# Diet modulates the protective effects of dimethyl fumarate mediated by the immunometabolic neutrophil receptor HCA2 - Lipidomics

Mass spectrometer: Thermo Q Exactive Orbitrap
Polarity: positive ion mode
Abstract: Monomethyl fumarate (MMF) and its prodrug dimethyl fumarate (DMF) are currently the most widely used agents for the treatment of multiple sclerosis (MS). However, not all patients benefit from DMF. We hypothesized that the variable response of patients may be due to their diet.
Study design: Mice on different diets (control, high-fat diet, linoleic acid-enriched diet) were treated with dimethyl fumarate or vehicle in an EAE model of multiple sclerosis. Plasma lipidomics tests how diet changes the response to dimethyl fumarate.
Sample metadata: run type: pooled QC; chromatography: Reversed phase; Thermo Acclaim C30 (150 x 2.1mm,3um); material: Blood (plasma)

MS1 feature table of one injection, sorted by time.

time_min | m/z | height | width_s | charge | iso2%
2.32 | 903.3103 | 4.6e5 | 9 | - | -
2.32 | 875.2111 | 3.3e5 | 14 | - | -
2.36 | 983.6019 | 2.2e6 | 12 | - | -
2.36 | 914.5708 | 1.4e6 | 6 | - | -
2.36 | 471.2650 | 1.1e6 | 9 | - | -
2.36 | 904.5641 | 8.3e5 | 14 | - | -
2.36 | 903.5615 | 7.3e5 | 9 | - | -
2.36 | 919.5709 | 6.0e5 | 6 | - | -
2.36 | 881.8012 | 5.4e5 | 6 | - | -
2.36 | 925.8270 | 5.4e5 | 11 | - | -
2.36 | 913.8128 | 5.2e5 | 17 | - | -
2.36 | 755.9759 | 4.6e5 | 9 | - | -
2.40 | 516.3035 | 1.2e7 | 12 | 1 | -
2.40 | 606.2922 | 6.3e6 | 10 | 1 | -
2.40 | 531.2456 | 3.9e6 | 10 | 1 | -
2.40 | 532.2772 | 3.5e6 | 10 | - | -
2.40 | 457.2301 | 3.2e6 | 10 | - | -
2.40 | 1011.6347 | 3.1e6 | 10 | 1 | -
2.40 | 1033.6177 | 2.7e6 | 8 | - | -
2.40 | 733.7111 | 9.2e5 | 9 | - | -
2.45 | 1035.6341 | 1.1e7 | 14 | 1 | -
2.45 | 1133.6488 | 8.4e6 | 11 | 1 | -
2.45 | 1059.6329 | 7.1e6 | 11 | 1 | -
2.45 | 1083.6338 | 6.9e6 | 10 | - | -
2.45 | 987.6374 | 6.6e6 | 8 | 1 | -
2.45 | 1136.6702 | 5.8e6 | 8 | - | -
2.45 | 1157.6495 | 4.5e6 | 8 | - | -
2.45 | 550.3261 | 4.4e6 | 14 | - | -
2.45 | 476.3109 | 3.8e6 | 14 | - | -
2.45 | 1009.6181 | 3.4e6 | 8 | - | -
2.45 | 884.2181 | 1.1e6 | 14 | - | -
2.49 | 512.3321 | 7.7e6 | 11 | - | -
2.49 | 582.2924 | 5.1e6 | 14 | - | -
2.49 | 526.2901 | 3.8e6 | 11 | - | -
2.49 | 898.8933 | 2.0e6 | 11 | 1 | -
2.55 | 507.2455 | 4.6e6 | 21 | - | -
2.55 | 1101.6230 | 3.5e6 | 16 | - | -
2.55 | 854.5309 | 2.9e6 | 24 | 3 | -
2.55 | 898.5589 | 2.6e6 | 14 | - | -
2.55 | 928.2434 | 2.3e6 | 17 | - | -
2.55 | 904.0658 | 1.7e6 | 30 | - | -
2.59 | 1604.9812 | 7.3e6 | 14 | 1 | 57
2.59 | 913.5696 | 3.3e6 | 26 | - | -
2.65 | 520.3049 | 1.0e7 | 15 | - | -
2.69 | 1580.9795 | 1.3e7 | 13 | 1 | 68
2.69 | 1001.6516 | 8.3e6 | 13 | - | -
2.69 | 502.2898 | 8.0e6 | 13 | - | -
2.69 | 1078.6261 | 5.8e6 | 15 | - | -
2.69 | 1021.6216 | 5.7e6 | 13 | - | -
2.69 | 1558.9958 | 5.1e6 | 10 | 1 | -
2.69 | 1321.3132 | 4.8e6 | 9 | - | -
2.69 | 883.8828 | 3.2e6 | 7 | - | -
2.69 | 1333.3126 | 3.0e6 | 16 | 1 | -
2.69 | 869.2064 | 2.5e6 | 19 | - | -
2.69 | 337.2713 | 2.3e6 | 15 | - | -
2.69 | 840.1918 | 1.8e6 | 20 | - | -
2.71 | 974.5998 | 8.8e6 | 8 | 1 | 24
2.71 | 478.2901 | 8.5e6 | 13 | 1 | -
2.71 | 1077.6220 | 5.3e6 | 15 | - | -
2.71 | 825.5157 | 2.8e6 | 22 | - | -
2.76 | 558.2921 | 9.1e6 | 13 | 1 | -
2.76 | 399.2074 | 3.2e6 | 10 | - | -
2.76 | 870.7948 | 2.4e6 | 14 | - | -
2.76 | 1023.6358 | 2.1e6 | 9 | - | -
2.76 | 1050.6514 | 1.8e6 | 16 | - | -
2.80 | 483.2452 | 1.2e7 | 13 | 1 | -
2.80 | 1027.6650 | 2.2e6 | 11 | - | -
2.80 | 844.5284 | 1.5e6 | 14 | - | -
2.80 | 859.5350 | 1.4e6 | 14 | - | -
2.80 | 536.2946 | 9.0e5 | 14 | - | -
2.82 | 778.2390 | 3.9e6 | 15 | 2 | -
2.82 | 1111.6613 | 3.6e6 | 9 | 1 | -
2.82 | 800.5026 | 3.0e6 | 18 | - | -
2.82 | 811.2578 | 2.1e6 | 25 | - | -
2.86 | 723.2074 | 3.5e6 | 24 | - | -
2.86 | 1113.6764 | 3.4e6 | 13 | 1 | -
2.86 | 822.5167 | 2.6e6 | 18 | - | -
2.86 | 788.9944 | 2.3e6 | 20 | 2 | -
2.86 | 1031.9767 | 1.4e6 | 16 | - | -
2.86 | 949.5924 | 1.3e6 | 9 | - | -
2.86 | 801.0065 | 1.2e6 | 13 | - | -
2.91 | 400.3392 | 6.7e6 | 11 | - | -
2.91 | 1091.6963 | 5.9e6 | 14 | - | -
2.91 | 1115.6943 | 5.2e6 | 11 | - | -
2.91 | 756.4775 | 5.2e6 | 18 | 1 | -
2.91 | 528.3408 | 5.2e6 | 14 | 1 | -
2.91 | 722.9571 | 5.0e6 | 24 | - | -
2.91 | 935.5961 | 4.0e6 | 20 | 2 | -
2.91 | 789.2465 | 3.8e6 | 34 | 2 | -
2.91 | 972.6069 | 3.6e6 | 21 | 3 | -
2.91 | 644.4172 | 2.5e6 | 16 | 3 | -
2.91 | 756.7275 | 2.4e6 | 18 | 2 | -
2.91 | 584.3070 | 2.3e6 | 13 | - | -
2.91 | 703.4528 | 2.2e6 | 11 | - | -
2.91 | 1139.6920 | 2.1e6 | 11 | 1 | -
2.91 | 688.7774 | 2.1e6 | 11 | 3 | -
2.91 | 767.7352 | 2.0e6 | 20 | 2 | -
2.91 | 690.4389 | 2.0e6 | 19 | 2 | -
2.91 | 1001.6361 | 1.9e6 | 11 | - | -
2.91 | 974.6188 | 1.8e6 | 18 | - | -
2.91 | 533.2603 | 1.8e6 | 11 | - | -
2.91 | 844.2787 | 1.7e6 | 13 | - | -
2.91 | 822.2652 | 1.7e6 | 13 | - | -
2.91 | 1003.2970 | 1.6e6 | 16 | - | -
2.91 | 875.8825 | 1.4e6 | 13 | - | -
2.91 | 861.2062 | 1.3e6 | 13 | 3 | -
2.91 | 717.7939 | 1.3e6 | 9 | - | -
2.91 | 1007.9591 | 1.2e6 | 15 | - | -
2.95 | 592.3332 | 1.1e7 | 11 | 1 | -
2.95 | 957.9306 | 6.9e6 | 17 | 3 | -
2.95 | 534.2920 | 6.4e6 | 14 | - | -
2.95 | 756.2265 | 5.6e6 | 18 | 1 | -
2.95 | 745.2201 | 5.1e6 | 24 | 1 | -
2.95 | 767.2328 | 4.5e6 | 23 | 1 | -
2.95 | 987.6167 | 3.6e6 | 24 | 3 | -
2.95 | 711.9497 | 3.6e6 | 12 | 2 | -
2.95 | 766.9817 | 3.5e6 | 18 | 2 | -
2.95 | 509.2606 | 3.2e6 | 13 | - | -
2.95 | 979.6216 | 3.0e6 | 18 | - | -
2.95 | 755.9750 | 2.7e6 | 18 | - | -
2.95 | 674.1028 | 2.7e6 | 14 | - | -
2.95 | 690.1882 | 2.7e6 | 21 | 2 | -
2.95 | 679.1812 | 2.6e6 | 14 | - | -
2.95 | 552.3405 | 2.5e6 | 9 | - | -
2.95 | 1002.9604 | 2.2e6 | 12 | - | -
2.95 | 629.7421 | 2.1e6 | 14 | 3 | -
2.95 | 959.9444 | 2.1e6 | 23 | - | -
2.95 | 1016.9672 | 1.9e6 | 18 | - | -
2.95 | 659.0930 | 1.9e6 | 21 | 3 | -
2.95 | 668.1750 | 1.8e6 | 11 | - | -
2.95 | 920.2416 | 1.8e6 | 11 | - | -
2.95 | 908.5673 | 1.4e6 | 13 | - | -
2.95 | 668.4259 | 1.4e6 | 14 | - | -
2.95 | 766.4813 | 1.4e6 | 13 | - | -
2.95 | 732.8038 | 1.4e6 | 18 | - | -
2.95 | 937.9149 | 1.2e6 | 11 | - | -
3.01 | 914.5743 | 1.1e7 | 22 | - | -
3.01 | 899.2296 | 9.8e6 | 29 | 3 | -
3.01 | 869.8790 | 9.8e6 | 26 | 3 | -
3.01 | 459.2453 | 9.1e6 | 24 | 1 | -
3.01 | 840.5288 | 8.8e6 | 21 | 3 | -
3.01 | 943.2553 | 8.7e6 | 17 | 3 | -
3.01 | 928.5807 | 8.5e6 | 22 | 3 | -
3.01 | 869.5591 | 6.7e6 | 15 | 2 | -
3.01 | 712.2011 | 6.1e6 | 18 | - | -
3.01 | 847.5441 | 5.9e6 | 21 | 2 | -
3.01 | 891.5708 | 5.5e6 | 20 | 2 | -
3.01 | 701.1945 | 5.4e6 | 9 | - | -
3.01 | 734.2138 | 4.6e6 | 27 | 2 | -
3.01 | 733.9629 | 4.4e6 | 16 | 2 | -
3.01 | 900.9077 | 4.3e6 | 29 | - | -
3.01 | 914.0865 | 4.1e6 | 14 | - | -
3.01 | 1002.6275 | 3.9e6 | 16 | - | -
3.01 | 959.2724 | 3.8e6 | 20 | - | -
3.01 | 781.8273 | 3.7e6 | 27 | - | -
3.01 | 744.9698 | 3.1e6 | 22 | 2 | -
3.01 | 812.1809 | 3.0e6 | 27 | 3 | -
3.01 | 901.2428 | 3.0e6 | 18 | - | -
3.01 | 803.5185 | 2.9e6 | 31 | 2 | -
3.01 | 923.2400 | 2.7e6 | 18 | - | -
3.01 | 849.5276 | 2.7e6 | 27 | 3 | -
3.01 | 988.6210 | 2.6e6 | 14 | - | -
3.01 | 701.4457 | 2.5e6 | 24 | - | -
3.01 | 957.6084 | 2.2e6 | 14 | - | -
3.01 | 615.0668 | 1.9e6 | 12 | - | -
3.01 | 876.5491 | 1.5e6 | 20 | - | -
3.06 | 884.5551 | 1.0e7 | 29 | 3 | -
3.06 | 855.2039 | 8.2e6 | 29 | 3 | -
3.06 | 426.3545 | 5.5e6 | 12 | - | -
3.06 | 825.5314 | 3.8e6 | 21 | 2 | -
3.06 | 723.4583 | 3.0e6 | 29 | - | -
3.06 | 723.7092 | 2.8e6 | 27 | 2 | -
3.06 | 864.5397 | 2.8e6 | 31 | - | -
3.06 | 1318.3183 | 2.2e6 | 14 | 2 | -
3.06 | 746.4789 | 2.1e6 | 22 | - | -
3.06 | 878.8794 | 2.0e6 | 32 | 3 | -
3.06 | 313.2712 | 2.0e6 | 18 | - | -
3.06 | 1340.3271 | 1.6e6 | 24 | - | -
3.06 | 1273.7910 | 1.5e6 | 18 | 2 | -
3.06 | 723.9621 | 1.3e6 | 22 | - | -
3.10 | 913.9052 | 7.3e6 | 27 | 1 | -
3.10 | 1029.6230 | 7.0e6 | 15 | 1 | -
3.10 | 871.8923 | 4.9e6 | 20 | - | -
3.10 | 1014.1505 | 4.2e6 | 15 | - | -
3.10 | 791.1614 | 3.7e6 | 24 | - | -
3.10 | 782.0076 | 3.2e6 | 18 | - | -
3.10 | 820.5129 | 2.6e6 | 30 | 3 | -
3.10 | 1252.2765 | 2.2e6 | 27 | - | -
3.10 | 805.8376 | 1.9e6 | 32 | 3 | -
3.16 | 825.8529 | 7.7e6 | 24 | 3 | -
3.16 | 796.8366 | 6.0e6 | 24 | 1 | -
3.16 | 900.5704 | 4.8e6 | 27 | - | -
3.16 | 856.5457 | 3.9e6 | 36 | 3 | -
3.16 | 1296.3069 | 2.1e6 | 30 | - | -
3.16 | 782.8309 | 1.8e6 | 27 | - | -
3.16 | 891.2260 | 1.3e6 | 26 | - | -
3.20 | 1534.9930 | 8.5e6 | 18 | 1 | 37
3.20 | 842.2065 | 3.4e6 | 27 | - | -
3.20 | 1186.2387 | 2.2e6 | 27 | - | -
3.20 | 827.8655 | 2.2e6 | 30 | - | -
3.20 | 864.2050 | 2.2e6 | 27 | - | -
3.25 | 528.3896 | 1.2e7 | 15 | - | -
3.25 | 454.2901 | 9.6e6 | 18 | - | -
3.25 | 522.3198 | 8.3e6 | 12 | - | -
3.25 | 811.1776 | 7.3e6 | 30 | 3 | -
3.25 | 511.3853 | 6.0e6 | 15 | - | -
3.25 | 1561.0087 | 5.8e6 | 12 | 1 | -
3.25 | 1057.7855 | 5.0e6 | 9 | - | -
3.25 | 767.1516 | 4.2e6 | 27 | - | -
3.25 | 1207.7492 | 2.8e6 | 21 | - | -
3.25 | 834.8541 | 2.7e6 | 24 | 3 | -
3.25 | 767.8204 | 1.7e6 | 35 | - | -
3.25 | 737.8009 | 1.5e6 | 17 | - | -
3.31 | 1072.7234 | 1.3e7 | 12 | 1 | 18
3.31 | 1326.8566 | 3.9e6 | 9 | - | -
3.31 | 1081.6517 | 3.9e6 | 12 | - | -
3.31 | 797.1714 | 3.9e6 | 33 | - | -
3.31 | 782.1612 | 3.8e6 | 30 | - | -
3.31 | 1090.6936 | 3.3e6 | 15 | - | -
3.31 | 777.1673 | 2.9e6 | 15 | 3 | -
3.31 | 665.7693 | 1.7e6 | 18 | 3 | -
3.31 | 1112.7087 | 1.6e6 | 12 | 2 | -
3.31 | 339.2867 | 1.4e6 | 15 | - | -
3.36 | 485.2607 | 1.2e7 | 18 | 1 | -
3.36 | 718.4661 | 1.2e7 | 17 | 3 | -
3.36 | 487.3495 | 8.4e6 | 12 | - | -
3.36 | 480.3055 | 7.7e6 | 11 | - | -
3.36 | 733.1414 | 7.3e6 | 23 | 3 | -
3.36 | 560.3075 | 5.8e6 | 18 | 1 | -
3.36 | 551.3777 | 4.9e6 | 18 | 1 | -
3.36 | 747.8171 | 4.7e6 | 20 | 3 | -
3.36 | 1069.1860 | 4.2e6 | 18 | - | -
3.36 | 762.4915 | 4.1e6 | 18 | 3 | -
3.36 | 945.6091 | 1.8e6 | 15 | 2 | -
3.36 | 968.1242 | 1.7e6 | 20 | - | -
3.36 | 752.4760 | 1.7e6 | 37 | 3 | -
3.36 | 727.4645 | 1.1e6 | 14 | - | -
3.41 | 540.3622 | 1.0e7 | 11 | 1 | -
3.41 | 1002.6439 | 9.6e6 | 20 | 2 | -
3.41 | 1024.6567 | 7.0e6 | 17 | 2 | -
3.41 | 1046.6654 | 3.6e6 | 11 | 2 | -
3.41 | 901.5816 | 3.2e6 | 35 | 2 | -
3.41 | 1053.6762 | 3.1e6 | 15 | 1 | 48
3.41 | 923.5975 | 2.7e6 | 15 | 1 | -
3.41 | 1031.6966 | 2.2e6 | 11 | - | -
3.41 | 914.5480 | 2.0e6 | 15 | - | -
3.41 | 636.4178 | 1.9e6 | 14 | - | -
3.41 | 936.5603 | 1.6e6 | 11 | - | -
3.41 | 621.7418 | 1.5e6 | 20 | 3 | -
3.41 | 651.0927 | 1.3e6 | 11 | 3 | -
3.41 | 637.0871 | 1.1e6 | 14 | - | -
3.45 | 980.6302 | 1.2e7 | 20 | 2 | -
3.45 | 848.5091 | 5.9e6 | 17 | 2 | -
3.45 | 826.4958 | 5.7e6 | 14 | 2 | -
3.45 | 795.9694 | 4.6e6 | 17 | 1 | -
3.45 | 870.5225 | 4.3e6 | 14 | 2 | -
3.45 | 817.9819 | 4.2e6 | 14 | 2 | -
3.45 | 839.9951 | 4.1e6 | 14 | 2 | -
3.45 | 857.5569 | 3.9e6 | 17 | 2 | -
3.45 | 892.5354 | 3.4e6 | 15 | 2 | -
3.45 | 879.5705 | 3.3e6 | 14 | 2 | -
3.45 | 862.0085 | 2.4e6 | 14 | 2 | -
3.45 | 884.0211 | 1.8e6 | 11 | 2 | -
3.45 | 592.3913 | 1.4e6 | 17 | 3 | -
3.45 | 577.7163 | 1.2e6 | 11 | 3 | -
3.45 | 951.1084 | 1.2e6 | 11 | - | -
3.45 | 639.7480 | 1.0e6 | 14 | - | -
3.45 | 957.1040 | 4.9e5 | 11 | - | -
3.50 | 570.3494 | 9.3e6 | 14 | 1 | -
3.50 | 480.3415 | 7.6e6 | 11 | - | -
3.50 | 804.4832 | 4.7e6 | 17 | 2 | -
3.50 | 835.5443 | 4.3e6 | 20 | 2 | -
3.50 | 862.0519 | 4.2e6 | 20 | 2 | -
3.50 | 782.4698 | 3.3e6 | 17 | 2 | -
3.50 | 773.9560 | 2.8e6 | 17 | 2 | -
3.50 | 906.0779 | 2.4e6 | 17 | 2 | -
3.50 | 928.0906 | 2.0e6 | 17 | - | -
3.50 | 760.4573 | 1.7e6 | 14 | 2 | -
3.50 | 511.2762 | 1.6e6 | 14 | - | -
3.50 | 586.3238 | 1.5e6 | 8 | - | -
3.50 | 972.6175 | 1.3e6 | 11 | - | -
3.50 | 607.7354 | 9.9e5 | 17 | - | -
3.50 | 624.7388 | 9.5e5 | 14 | - | -
3.50 | 787.4574 | 7.5e5 | 14 | - | -
3.50 | 956.5568 | 6.6e5 | 17 | - | -
3.50 | 890.5615 | 6.5e5 | 20 | - | -
3.50 | 1414.8247 | 6.3e5 | 11 | - | -
3.50 | 1045.6096 | 5.7e5 | 14 | - | -
3.50 | 1680.0723 | 5.2e5 | 14 | - | -
3.50 | 1044.6085 | 4.3e5 | 11 | - | -
3.54 | 586.3880 | 1.1e7 | 17 | 3 | -
3.54 | 813.5308 | 3.8e6 | 26 | 2 | -
3.54 | 884.0645 | 3.5e6 | 17 | 1 | -
3.54 | 791.5191 | 2.8e6 | 14 | 2 | -
3.54 | 751.9433 | 2.4e6 | 14 | 2 | -
3.54 | 679.4122 | 2.1e6 | 11 | - | -
3.54 | 769.5045 | 1.9e6 | 14 | 2 | -
3.54 | 747.4925 | 1.3e6 | 14 | 2 | -
3.54 | 610.0629 | 1.3e6 | 11 | 3 | -
3.54 | 595.3872 | 1.2e6 | 20 | - | -
3.54 | 598.3831 | 1.1e6 | 17 | - | -
3.54 | 784.5721 | 9.9e5 | 17 | - | -
3.54 | 729.9300 | 9.3e5 | 17 | 2 | -
3.54 | 673.4304 | 6.2e5 | 11 | - | -
3.54 | 738.4447 | 5.8e5 | 11 | - | -
3.54 | 1371.8028 | 5.6e5 | 11 | - | -
3.54 | 1723.0926 | 5.5e5 | 14 | - | -
3.54 | 1635.0436 | 5.4e5 | 14 | - | -
3.54 | 824.5232 | 4.8e5 | 20 | - | -
3.54 | 637.4220 | 3.9e5 | 17 | - | -
3.59 | 840.0389 | 5.8e6 | 17 | 1 | -
3.59 | 571.7127 | 3.8e6 | 17 | 3 | -
3.59 | 309.2764 | 2.1e6 | 52 | - | -
3.59 | 445.2658 | 1.6e6 | 14 | - | -
3.59 | 1282.7497 | 1.1e6 | 20 | 1 | -
3.59 | 725.4802 | 9.7e5 | 17 | - | -
3.59 | 1326.7756 | 8.9e5 | 17 | - | -
3.59 | 1137.5179 | 8.3e5 | 17 | - | -
3.59 | 809.5113 | 5.7e5 | 11 | - | -
3.59 | 847.5422 | 4.8e5 | 17 | - | -
3.59 | 807.0022 | 4.1e5 | 17 | 2 | -
3.64 | 532.3339 | 1.0e7 | 14 | 1 | -
3.64 | 818.0258 | 5.3e6 | 17 | 2 | -
3.64 | 796.0132 | 5.0e6 | 17 | 2 | -
3.64 | 473.2608 | 4.1e6 | 11 | - | -
3.64 | 774.0004 | 3.8e6 | 17 | 2 | -
3.64 | 1125.5177 | 2.1e6 | 9 | 1 | -
3.64 | 492.3413 | 1.8e6 | 14 | - | -
3.64 | 557.0374 | 1.6e6 | 17 | 3 | -
3.64 | 1238.7248 | 1.5e6 | 20 | 1 | -
3.64 | 548.3092 | 1.2e6 | 14 | - | -
3.64 | 841.5397 | 1.1e6 | 25 | - | -
3.64 | 1546.9943 | 8.2e5 | 17 | 1 | -
3.64 | 829.5178 | 8.1e5 | 20 | - | -
3.64 | 1591.0169 | 8.0e5 | 14 | 1 | -
3.64 | 765.4887 | 7.2e5 | 11 | - | -
3.64 | 1111.5027 | 5.9e5 | 11 | - | -
3.64 | 1098.5262 | 4.5e5 | 11 | - | -
3.64 | 812.1841 | 4.4e5 | 17 | - | -
3.69 | 760.5009 | 1.4e7 | 14 | 2 | -
3.69 | 738.4880 | 7.9e6 | 17 | 2 | -
3.69 | 676.2305 | 3.5e6 | 17 | 1 | 8
3.69 | 751.9865 | 2.8e6 | 17 | 2 | -
3.69 | 1150.6719 | 1.6e6 | 17 | 1 | -
3.69 | 614.1775 | 1.6e6 | 19 | 1 | -
3.69 | 1194.6987 | 1.5e6 | 20 | 1 | -
3.69 | 729.9748 | 1.3e6 | 14 | 2 | -
3.69 | 1106.6462 | 1.0e6 | 14 | 1 | -
3.69 | 371.3607 | 1.0e6 | 11 | - | -
3.69 | 657.1994 | 7.8e5 | 19 | 1 | -
3.69 | 1231.3380 | 5.0e5 | 11 | - | -
3.69 | 703.4694 | 4.9e5 | 11 | - | -
3.69 | 1414.9101 | 4.8e5 | 17 | - | -
3.69 | 886.2276 | 3.8e5 | 11 | - | -
3.69 | 706.1424 | 3.5e5 | 14 | - | -
3.73 | 536.3683 | 9.7e6 | 14 | 1 | -
3.73 | 716.4753 | 5.1e6 | 14 | 2 | -
3.73 | 583.3208 | 3.3e6 | 11 | - | -
3.73 | 530.3554 | 2.9e6 | 11 | 1 | -
3.73 | 601.3316 | 2.8e6 | 17 | - | -
3.73 | 694.4625 | 2.4e6 | 14 | 2 | -
3.73 | 623.3134 | 1.8e6 | 8 | - | -
3.73 | 558.3502 | 1.8e6 | 11 | - | -
3.73 | 672.4493 | 1.6e6 | 14 | 2 | -
3.73 | 471.2820 | 8.8e5 | 11 | - | -
3.73 | 684.1604 | 8.6e5 | 11 | 1 | -
3.73 | 632.1673 | 7.1e5 | 25 | - | -
3.73 | 1062.6213 | 6.2e5 | 20 | - | -
3.73 | 1018.5957 | 4.6e5 | 14 | - | -
3.78 | 554.1732 | 6.1e6 | 8 | 1 | -
3.78 | 371.0992 | 5.3e6 | 8 | - | -
3.78 | 355.0679 | 2.6e6 | 8 | - | -
3.82 | 574.3843 | 4.3e6 | 11 | 1 | -
3.82 | 428.3714 | 3.8e6 | 13 | - | -
3.82 | 1161.5176 | 3.3e6 | 11 | - | -
3.82 | 899.9022 | 7.2e5 | 14 | - | -
3.82 | 855.8763 | 4.5e5 | 14 | 3 | -
3.87 | 562.3243 | 9.8e6 | 13 | - | -
3.87 | 1139.5363 | 8.4e6 | 17 | 1 | 27
3.87 | 650.4365 | 7.1e6 | 11 | 1 | -
3.87 | 1137.6998 | 5.7e6 | 10 | - | -
3.87 | 1041.6802 | 2.0e6 | 27 | - | -
3.87 | 1163.5258 | 6.1e5 | 14 | - | -
3.87 | 864.8800 | 3.5e5 | 20 | - | -
3.91 | 614.3379 | 3.5e6 | 11 | - | -
3.91 | 600.3997 | 2.7e6 | 8 | - | -
3.96 | 1104.2083 | 3.6e6 | 17 | 2 | -
3.96 | 341.3029 | 3.3e6 | 19 | 1 | -
3.96 | 256.2982 | 6.1e5 | 43 | - | -
3.99 | 2116.4319 | 7.1e6 | 7 | 1 | 82
3.99 | 1085.6853 | 7.0e6 | 14 | 1 | 32
3.99 | 1855.2519 | 5.7e6 | 7 | 2 | -
3.99 | 1596.0821 | 5.7e6 | 13 | 1 | -
3.99 | 1365.3889 | 4.4e6 | 11 | 2 | -
3.99 | 1074.1865 | 2.0e6 | 8 | 2 | -
3.99 | 916.1006 | 1.4e6 | 17 | - | -
3.99 | 1044.7022 | 1.3e6 | 16 | - | -
3.99 | 262.1800 | 1.2e6 | 8 | - | -
3.99 | 982.1393 | 1.0e6 | 11 | - | -
4.02 | 524.4016 | 1.2e7 | 11 | - | -
